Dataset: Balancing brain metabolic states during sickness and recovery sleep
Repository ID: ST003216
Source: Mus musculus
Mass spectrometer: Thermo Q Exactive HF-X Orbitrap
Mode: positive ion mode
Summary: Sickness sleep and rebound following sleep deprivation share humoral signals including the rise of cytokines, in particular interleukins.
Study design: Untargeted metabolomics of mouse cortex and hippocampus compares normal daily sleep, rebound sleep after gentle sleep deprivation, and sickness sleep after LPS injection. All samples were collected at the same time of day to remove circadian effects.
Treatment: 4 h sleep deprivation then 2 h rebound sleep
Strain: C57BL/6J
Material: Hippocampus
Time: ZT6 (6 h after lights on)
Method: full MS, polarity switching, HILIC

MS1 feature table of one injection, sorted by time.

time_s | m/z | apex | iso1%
1117 | 114.0662 | 5.2e6 | -
1117 | 124.0968 | 2.9e6 | 5
1117 | 152.1281 | 2.1e6 | -
1117 | 86.0600 | 1.7e6 | -
1117 | 119.0855 | 4.0e5 | -
1117 | 352.9473 | 3.0e5 | -
1118 | 130.0498 | 3.6e6 | -
1118 | 305.2512 | 2.9e5 | -
1119 | 213.0947 | 3.6e5 | -
1119 | 224.0997 | 2.7e5 | -
1121 | 177.9745 | 8.1e5 | -
1121 | 141.0909 | 4.5e5 | -
1121 | 393.9195 | 4.0e5 | -
1122 | 728.8227 | 5.8e5 | -
1122 | 352.9229 | 3.5e5 | -
1122 | 530.9028 | 3.3e5 | -
1122 | 193.9928 | 2.9e5 | -
1123 | 171.1127 | 3.1e6 | -
1123 | 259.9662 | 6.9e5 | -
1123 | 176.9912 | 4.9e5 | -
1124 | 132.1019 | 2.1e6 | -
1125 | 104.0705 | 5.4e6 | -
1125 | 130.0498 | 4.5e6 | -
1125 | 122.0811 | 2.5e6 | -
1125 | 101.0597 | 8.7e5 | -
1126 | 124.0968 | 2.6e6 | -
1126 | 129.1273 | 3.8e5 | -
1127 | 69.0699 | 2.8e5 | -
1128 | 98.9841 | 1.1e6 | -
1128 | 214.0990 | 4.2e5 | -
1130 | 212.1010 | 4.5e5 | -
1131 | 130.0499 | 4.3e6 | -
1131 | 136.0215 | 1.6e6 | -
1131 | 550.8680 | 8.0e5 | 20
1131 | 148.0604 | 6.6e5 | -
1131 | 176.9758 | 6.1e5 | 11
1131 | 529.9022 | 3.0e5 | -
1131 | 194.0030 | 2.7e5 | -
1132 | 158.9607 | 2.4e6 | -
1132 | 376.8927 | 1.1e6 | -
